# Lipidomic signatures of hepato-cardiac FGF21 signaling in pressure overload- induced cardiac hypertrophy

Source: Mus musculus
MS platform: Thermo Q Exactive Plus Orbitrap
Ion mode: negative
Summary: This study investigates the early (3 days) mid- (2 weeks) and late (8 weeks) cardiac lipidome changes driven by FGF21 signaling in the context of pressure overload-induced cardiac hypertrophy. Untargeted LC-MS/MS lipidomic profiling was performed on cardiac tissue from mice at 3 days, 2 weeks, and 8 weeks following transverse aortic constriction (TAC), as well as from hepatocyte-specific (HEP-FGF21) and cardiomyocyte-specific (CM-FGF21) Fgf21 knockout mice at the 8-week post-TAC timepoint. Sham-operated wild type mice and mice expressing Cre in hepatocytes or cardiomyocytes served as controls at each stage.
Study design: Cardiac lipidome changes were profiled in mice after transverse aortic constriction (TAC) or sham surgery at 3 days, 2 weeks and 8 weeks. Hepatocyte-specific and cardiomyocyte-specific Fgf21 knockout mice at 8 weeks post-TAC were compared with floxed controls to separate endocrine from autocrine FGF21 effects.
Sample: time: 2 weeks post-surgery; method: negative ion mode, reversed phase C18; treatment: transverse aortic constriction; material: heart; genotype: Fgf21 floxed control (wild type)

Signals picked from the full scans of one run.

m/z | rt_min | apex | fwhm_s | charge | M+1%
212.910 | 0.33 | 2.4e5 | 24 | - | -
277.875 | 0.51 | 2.7e5 | 2 | - | -
221.829 | 0.51 | 1.1e5 | 2 | - | -
279.872 | 0.51 | 9.9e4 | 2 | - | -
180.858 | 0.52 | 2.1e5 | 8 | - | -
222.884 | 0.52 | 1.9e5 | 9 | - | -
220.887 | 0.52 | 1.7e5 | 7 | - | -
163.896 | 0.52 | 1.5e5 | 7 | - | -
297.870 | 0.52 | 1.0e5 | 10 | - | -
183.004 | 0.55 | 2.0e5 | 6 | - | -
173.044 | 0.55 | 7.5e4 | 7 | - | -
171.065 | 0.58 | 3.5e5 | 8 | - | -
173.081 | 0.58 | 3.2e5 | 8 | - | -
185.081 | 0.58 | 1.2e5 | 10 | - | -
227.092 | 0.58 | 1.2e5 | 6 | - | -
215.092 | 0.58 | 1.0e5 | 8 | - | -
417.018 | 0.58 | 9.3e4 | 8 | - | -
221.004 | 0.58 | 9.1e4 | 11 | - | -
162.979 | 0.58 | 8.8e4 | 9 | - | -
561.037 | 0.58 | 7.6e4 | 11 | - | -
245.004 | 0.58 | 7.3e4 | 16 | - | -
199.097 | 0.58 | 6.8e4 | 12 | - | -
244.964 | 0.61 | 3.4e5 | 6 | - | -
276.954 | 0.61 | 2.6e5 | 6 | - | -
231.931 | 0.61 | 2.6e5 | 10 | - | -
242.176 | 0.61 | 2.5e5 | 10 | - | -
160.891 | 0.61 | 2.3e5 | 8 | - | -
290.950 | 0.61 | 2.0e5 | 10 | - | -
161.934 | 0.61 | 1.7e5 | 6 | - | -
454.927 | 0.61 | 1.6e5 | 6 | - | -
175.027 | 0.61 | 1.6e5 | 7 | - | -
263.917 | 0.61 | 1.5e5 | 13 | - | -
187.082 | 0.61 | 1.3e5 | 7 | - | -
262.910 | 0.61 | 1.2e5 | 8 | - | -
211.097 | 0.61 | 1.2e5 | 10 | - | -
201.112 | 0.61 | 9.3e4 | 6 | - | -
229.952 | 0.61 | 8.9e4 | 6 | - | -
259.910 | 0.61 | 8.1e4 | 6 | - | -
256.911 | 0.61 | 8.0e4 | 6 | - | -
173.925 | 0.65 | 3.1e5 | 26 | - | -
159.893 | 0.65 | 3.0e5 | 9 | - | -
156.894 | 0.65 | 2.7e5 | 15 | - | -
500.920 | 0.65 | 2.5e5 | 7 | - | -
204.939 | 0.65 | 1.8e5 | 18 | - | -
291.947 | 0.65 | 1.7e5 | 6 | - | -
228.853 | 0.65 | 1.6e5 | 5 | - | -
309.905 | 0.65 | 1.4e5 | 17 | - | -
202.939 | 0.65 | 1.4e5 | 8 | - | -
158.892 | 0.65 | 1.4e5 | 12 | - | -
307.902 | 0.65 | 1.2e5 | 8 | - | -
198.941 | 0.65 | 1.2e5 | 18 | - | -
216.853 | 0.65 | 1.1e5 | 9 | - | -
243.906 | 0.65 | 1.0e5 | 6 | - | -
152.034 | 0.65 | 8.8e4 | 5 | - | -
200.939 | 0.65 | 8.5e4 | 18 | - | -
229.144 | 0.65 | 7.0e4 | 8 | - | -
287.904 | 0.68 | 3.0e5 | 36 | - | -
161.893 | 0.68 | 2.0e5 | 11 | - | -
164.894 | 0.68 | 1.8e5 | 16 | - | -
190.887 | 0.68 | 1.4e5 | 14 | - | -
421.886 | 0.68 | 1.4e5 | 21 | - | -
201.940 | 0.68 | 1.4e5 | 11 | - | -
188.887 | 0.68 | 9.2e4 | 11 | - | -
183.855 | 0.68 | 8.5e4 | 18 | - | -
203.940 | 0.68 | 7.9e4 | 15 | - | -
308.905 | 0.68 | 7.3e4 | 17 | - | -
253.144 | 0.69 | 9.1e4 | 6 | - | -
197.154 | 0.69 | 7.4e4 | 6 | - | -
420.890 | 0.69 | 7.1e4 | 13 | - | -
202.862 | 0.70 | 1.4e5 | 16 | - | -
216.845 | 0.70 | 1.1e5 | 33 | - | -
430.282 | 0.70 | 7.9e4 | 5 | - | -
184.889 | 0.70 | 7.5e4 | 16 | - | -
187.888 | 0.70 | 7.5e4 | 30 | - | -
306.910 | 0.71 | 2.1e5 | 22 | - | -
241.181 | 0.71 | 1.3e5 | 7 | - | -
407.157 | 0.73 | 3.3e5 | 5 | 1 | 25
223.170 | 0.73 | 1.9e5 | 6 | - | -
229.861 | 0.73 | 1.7e5 | 23 | - | -
241.144 | 0.73 | 1.4e5 | 6 | - | -
391.107 | 0.73 | 1.3e5 | 5 | - | -
265.148 | 0.73 | 1.2e5 | 8 | - | -
361.151 | 0.73 | 9.6e4 | 4 | - | -
309.165 | 0.73 | 9.2e4 | 4 | - | -
173.117 | 0.73 | 8.5e4 | 9 | - | -
267.197 | 0.75 | 1.7e5 | 7 | - | -
376.099 | 0.75 | 1.7e5 | 5 | - | -
199.169 | 0.75 | 1.4e5 | 6 | - | -
339.055 | 0.75 | 1.2e5 | 5 | - | -
299.876 | 0.75 | 1.0e5 | 24 | - | -
475.131 | 0.75 | 8.7e4 | 5 | - | -
422.105 | 0.75 | 8.6e4 | 5 | - | -
203.857 | 0.75 | 6.9e4 | 15 | - | -
260.899 | 0.76 | 1.5e5 | 19 | - | -
456.297 | 0.76 | 1.4e5 | 6 | 1 | 45
202.858 | 0.76 | 9.9e4 | 19 | - | -
295.155 | 0.76 | 8.8e4 | 3 | - | -
392.094 | 0.76 | 7.6e4 | 5 | - | -
438.099 | 0.76 | 7.2e4 | 5 | - | -
256.906 | 0.77 | 3.0e5 | 19 | - | -
